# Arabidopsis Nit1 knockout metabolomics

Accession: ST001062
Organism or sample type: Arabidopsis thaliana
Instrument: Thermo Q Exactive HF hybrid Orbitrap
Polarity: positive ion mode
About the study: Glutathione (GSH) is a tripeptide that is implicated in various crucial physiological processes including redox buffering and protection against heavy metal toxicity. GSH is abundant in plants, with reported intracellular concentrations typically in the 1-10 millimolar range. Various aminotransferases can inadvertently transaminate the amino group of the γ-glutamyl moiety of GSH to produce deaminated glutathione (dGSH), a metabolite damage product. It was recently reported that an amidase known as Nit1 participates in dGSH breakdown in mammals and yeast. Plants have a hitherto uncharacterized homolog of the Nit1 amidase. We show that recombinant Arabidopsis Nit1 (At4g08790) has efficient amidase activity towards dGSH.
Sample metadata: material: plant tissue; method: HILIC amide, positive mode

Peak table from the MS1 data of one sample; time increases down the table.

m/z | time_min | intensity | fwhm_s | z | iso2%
399.1511 | 4.44 | 3.8e6 | 5 | 1 | 7
88.0758 | 4.46 | 3.5e6 | 4 | - | -
163.1330 | 4.46 | 2.2e6 | 39 | - | -
118.0652 | 4.46 | 1.8e6 | 4 | - | -
144.9823 | 4.47 | 3.4e6 | 12 | - | -
162.0762 | 4.47 | 4.2e6 | 2 | - | -
146.0636 | 4.48 | 5.0e6 | 11 | - | -
540.2446 | 4.48 | 4.4e6 | 4 | 1 | 6
219.1018 | 4.48 | 1.4e6 | 6 | 1 | -
323.2584 | 4.48 | 8.2e5 | 9 | 1 | -
111.0918 | 4.48 | 7.8e5 | 16 | - | -
559.2886 | 4.48 | 7.7e5 | 12 | 1 | -
257.1134 | 4.48 | 7.4e5 | 7 | 1 | -
561.1740 | 4.48 | 6.9e5 | 4 | 1 | -
702.4713 | 4.48 | 6.2e5 | 6 | 1 | 15
153.0911 | 4.48 | 5.3e5 | 18 | - | -
122.0966 | 4.49 | 7.6e5 | 80 | - | -
126.0551 | 4.50 | 1.2e6 | 5 | - | -
144.0657 | 4.50 | 2.7e6 | 4 | 1 | -
74.0965 | 4.50 | 1.2e6 | 9 | 1 | -
88.0758 | 4.52 | 3.6e6 | 6 | - | -
700.4560 | 4.52 | 5.7e5 | 5 | 1 | -
118.0653 | 4.53 | 1.9e6 | 2 | - | -
144.9823 | 4.55 | 3.3e6 | 9 | - | -
130.1592 | 4.56 | 3.4e6 | 34 | 1 | -
674.4402 | 4.56 | 1.5e6 | 5 | 1 | 20
61.0399 | 4.56 | 1.2e6 | 56 | - | -
166.0726 | 4.56 | 1.1e6 | 6 | 1 | -
538.2291 | 4.56 | 6.3e5 | 4 | 1 | -
214.1021 | 4.58 | 6.4e5 | 7 | - | -
296.1345 | 4.59 | 2.6e6 | 6 | 1 | 3
317.0638 | 4.59 | 2.1e6 | 7 | 1 | 7
371.2182 | 4.62 | 1.7e6 | 5 | - | -
267.1442 | 4.62 | 1.1e6 | 7 | 1 | -
150.0776 | 4.62 | 5.6e5 | 7 | - | -
162.0551 | 4.63 | 1.3e6 | 10 | 1 | -
284.1707 | 4.63 | 9.2e5 | 7 | 1 | -
146.0636 | 4.63 | 4.5e6 | 4 | - | -
672.4242 | 4.63 | 1.3e6 | 5 | 1 | -
409.1739 | 4.63 | 1.2e6 | 4 | 1 | -
650.4401 | 4.63 | 8.9e5 | 5 | 1 | 8
393.2001 | 4.63 | 8.8e5 | 4 | 1 | -
167.0930 | 4.63 | 7.9e5 | 10 | 1 | -
362.0641 | 4.63 | 7.0e5 | 5 | 1 | -
738.5075 | 4.63 | 6.2e5 | 2 | 1 | -
118.0864 | 4.63 | 5.7e5 | 40 | - | -
130.0500 | 4.64 | 3.8e6 | 7 | - | -
305.1002 | 4.64 | 3.6e6 | 3 | 1 | 6
289.1262 | 4.64 | 3.4e6 | 3 | 1 | -
156.1133 | 4.64 | 2.0e6 | 50 | - | -
318.3007 | 4.64 | 1.4e6 | 7 | 1 | -
379.0964 | 4.64 | 1.3e6 | 5 | 1 | -
558.1913 | 4.64 | 7.7e5 | 4 | 1 | -
316.2851 | 4.64 | 7.0e5 | 5 | 1 | -
160.0759 | 4.64 | 5.5e5 | 6 | - | -
371.3273 | 4.64 | 5.3e5 | 4 | 1 | -
716.5234 | 4.65 | 6.8e5 | 3 | 1 | -
422.0885 | 4.66 | 2.9e6 | 5 | 1 | 4
233.0594 | 4.66 | 8.1e5 | 4 | - | -
226.0844 | 4.66 | 7.1e5 | 4 | - | -
210.1103 | 4.66 | 6.8e5 | 4 | - | -
217.0684 | 4.66 | 5.6e5 | 3 | - | -
341.0639 | 4.66 | 1.7e6 | 4 | 1 | 6
325.0898 | 4.66 | 1.1e6 | 4 | - | -
303.1056 | 4.66 | 9.3e5 | 4 | - | -
714.5076 | 4.66 | 5.8e5 | 3 | 1 | -
215.0165 | 4.66 | 5.6e5 | 2 | - | -
144.9823 | 4.67 | 3.4e6 | 6 | - | -
319.0794 | 4.67 | 1.7e6 | 4 | - | -
275.0531 | 4.67 | 1.6e6 | 3 | 1 | 7
210.0612 | 4.67 | 1.5e6 | 4 | 1 | -
259.0793 | 4.67 | 1.3e6 | 3 | - | -
148.0606 | 4.67 | 1.2e6 | 6 | 1 | -
543.3147 | 4.67 | 1.2e6 | 4 | 1 | -
298.1501 | 4.67 | 1.0e6 | 6 | 1 | -
559.2887 | 4.67 | 1.0e6 | 5 | 1 | -
320.1344 | 4.67 | 8.2e5 | 7 | 1 | -
425.1214 | 4.67 | 7.7e5 | 4 | 1 | -
409.1481 | 4.67 | 5.6e5 | 4 | 1 | -
561.1740 | 4.68 | 1.1e6 | 6 | 1 | 11
254.1237 | 4.68 | 9.5e5 | 6 | 1 | -
526.2631 | 4.68 | 8.4e5 | 4 | 1 | -
90.0551 | 4.68 | 5.4e5 | 16 | - | -
542.2354 | 4.69 | 9.3e5 | 5 | 1 | -
114.0664 | 4.70 | 1.2e6 | 4 | - | -
116.0791 | 4.70 | 1.0e6 | 2 | - | -
115.5519 | 4.70 | 5.3e5 | 4 | - | -
88.0758 | 4.71 | 3.8e6 | 6 | - | -
540.2447 | 4.71 | 3.5e6 | 6 | 1 | -
219.1018 | 4.71 | 1.3e6 | 7 | - | -
84.0445 | 4.71 | 1.2e6 | 22 | - | -
116.7368 | 4.71 | 5.5e5 | 3 | - | -
130.1592 | 4.72 | 2.5e6 | 5 | - | -
234.1600 | 4.72 | 1.4e6 | 3 | - | -
155.0410 | 4.72 | 6.0e5 | 4 | - | -
214.1016 | 4.73 | 6.5e5 | 9 | - | -
113.1636 | 4.73 | 1.3e6 | 4 | - | -
304.2062 | 4.73 | 1.2e6 | 4 | - | -
516.1842 | 4.73 | 5.9e5 | 3 | - | -
408.0518 | 4.74 | 2.8e6 | 5 | 1 | 12
392.0779 | 4.74 | 1.6e6 | 4 | - | -
486.1738 | 4.74 | 7.4e5 | 3 | - | -
400.1066 | 4.75 | 1.5e6 | 8 | - | -
672.4242 | 4.75 | 1.4e6 | 4 | 1 | -
160.0759 | 4.75 | 1.0e6 | 6 | - | -
674.4400 | 4.75 | 9.4e5 | 4 | 1 | -
517.1863 | 4.75 | 9.1e5 | 3 | - | -
117.0628 | 4.75 | 8.7e5 | 3 | - | -
308.1319 | 4.75 | 8.2e5 | 4 | - | -
132.0656 | 4.75 | 6.4e5 | 12 | - | -
105.1105 | 4.76 | 2.1e6 | 3 | - | -
130.0653 | 4.76 | 8.8e5 | 4 | - | -
650.4397 | 4.76 | 8.1e5 | 4 | 1 | -
451.2120 | 4.76 | 5.3e5 | 3 | - | -
136.0619 | 4.77 | 2.5e6 | 3 | - | -
142.0865 | 4.77 | 3.1e6 | 9 | 1 | -
418.1352 | 4.77 | 1.9e6 | 9 | - | -
385.1354 | 4.77 | 8.4e5 | 4 | - | -
224.0920 | 4.77 | 7.4e5 | 5 | - | -
137.0459 | 4.77 | 7.3e5 | 5 | - | -
267.0979 | 4.78 | 2.8e6 | 5 | - | -
436.1230 | 4.78 | 1.0e6 | 6 | 1 | 21
269.1017 | 4.78 | 7.1e5 | 5 | - | -
67.0246 | 4.78 | 6.5e5 | 5 | - | -
323.2587 | 4.78 | 6.3e5 | 5 | - | -
417.1331 | 4.79 | 3.9e6 | 6 | - | -
138.1279 | 4.80 | 2.6e6 | 5 | 1 | -
218.1034 | 4.80 | 2.5e6 | 4 | 1 | 8
478.1240 | 4.80 | 1.9e6 | 5 | 1 | 13
343.2960 | 4.80 | 1.8e6 | 3 | 1 | -
300.1657 | 4.80 | 1.5e6 | 5 | - | -
342.2280 | 4.80 | 1.0e6 | 4 | 1 | -
105.1105 | 4.81 | 2.5e6 | 4 | - | -
214.0804 | 4.81 | 6.8e5 | 12 | - | -
95.0493 | 4.81 | 6.5e5 | 6 | - | -
282.1550 | 4.81 | 5.7e5 | 5 | - | -
762.4921 | 4.81 | 5.5e5 | 3 | 1 | -
155.0704 | 4.82 | 2.5e6 | 5 | 1 | -
118.0652 | 4.82 | 2.4e6 | 11 | - | -
350.1449 | 4.82 | 7.8e5 | 7 | 1 | -
171.0653 | 4.82 | 7.2e5 | 6 | - | -
420.1491 | 4.82 | 6.4e5 | 6 | 1 | -
170.1000 | 4.82 | 5.3e5 | 5 | - | -
373.0899 | 4.83 | 6.1e5 | 9 | 1 | -
146.0603 | 4.83 | 1.6e6 | 10 | - | -
86.0966 | 4.84 | 1.4e6 | 6 | 1 | -
208.0429 | 4.84 | 8.4e5 | 10 | 1 | -
83.0605 | 4.85 | 9.1e5 | 11 | - | -
77.0390 | 4.85 | 5.9e5 | 13 | - | -
404.1921 | 4.86 | 5.0e6 | 4 | 1 | 3
370.0960 | 4.86 | 2.5e6 | 9 | 1 | 4
408.0519 | 4.86 | 4.6e6 | 3 | 1 | 10
425.1214 | 4.86 | 2.7e6 | 3 | 1 | 7
291.0294 | 4.86 | 2.0e6 | 8 | 1 | -
284.1707 | 4.86 | 8.5e5 | 5 | 1 | -
439.0644 | 4.86 | 6.5e5 | 3 | 1 | -
88.0758 | 4.87 | 3.5e6 | 4 | - | -
409.1475 | 4.87 | 9.7e5 | 3 | - | -
267.1442 | 4.87 | 6.4e5 | 5 | 1 | -
354.1763 | 4.88 | 8.2e5 | 5 | 1 | -
393.0792 | 4.88 | 5.9e5 | 7 | - | -
305.1002 | 4.89 | 9.6e5 | 4 | 1 | -
105.1107 | 4.90 | 1.8e6 | 2 | - | -
591.1481 | 4.90 | 1.2e6 | 5 | 1 | 10
289.1261 | 4.90 | 9.3e5 | 4 | 1 | -
575.1745 | 4.90 | 7.8e5 | 4 | 1 | -
375.1060 | 4.90 | 5.5e5 | 4 | - | -
720.5548 | 4.91 | 1.5e6 | 10 | 1 | 12
481.1113 | 4.91 | 1.1e6 | 4 | 1 | -
676.4560 | 4.91 | 9.8e5 | 3 | 1 | 11
374.1321 | 4.91 | 9.1e5 | 4 | 1 | -
392.0758 | 4.92 | 3.2e6 | 6 | - | -
371.1454 | 4.92 | 3.0e6 | 9 | - | -
376.1007 | 4.92 | 1.5e6 | 5 | 1 | -
460.1820 | 4.92 | 1.1e6 | 5 | 1 | -
343.2961 | 4.92 | 7.8e5 | 3 | 1 | -
326.1239 | 4.92 | 5.6e5 | 6 | 1 | -
192.0657 | 4.93 | 1.9e6 | 9 | 1 | -
674.4401 | 4.94 | 1.3e6 | 2 | 1 | -
319.1367 | 4.94 | 7.1e5 | 6 | - | -
335.1107 | 4.94 | 6.1e5 | 4 | - | -
372.1490 | 4.94 | 5.7e5 | 9 | - | -
130.0501 | 4.95 | 4.0e6 | 36 | - | -
100.1122 | 4.95 | 1.7e6 | 3 | 1 | -
558.1910 | 4.95 | 8.2e5 | 3 | 1 | -
64.3508 | 4.95 | 8.0e5 | 4 | - | -
140.0820 | 4.96 | 6.9e5 | 8 | - | -
106.0500 | 4.96 | 6.5e5 | 70 | - | -
156.1022 | 4.96 | 5.9e5 | 19 | - | -
528.1806 | 4.96 | 4.9e6 | 3 | 1 | 6
88.0758 | 4.96 | 3.7e6 | 9 | - | -
470.1452 | 4.96 | 2.9e6 | 3 | 1 | -
505.1823 | 4.96 | 1.5e6 | 4 | 1 | -
287.0553 | 4.96 | 1.4e6 | 6 | 1 | -
124.0871 | 4.96 | 1.1e6 | 32 | - | -
526.1115 | 4.96 | 6.8e5 | 3 | 1 | -
118.0653 | 4.97 | 2.1e6 | 10 | - | -
259.1234 | 4.97 | 1.6e6 | 3 | 1 | -
153.1275 | 4.99 | 1.8e6 | 5 | 1 | -
176.1106 | 4.99 | 1.0e6 | 4 | 1 | -
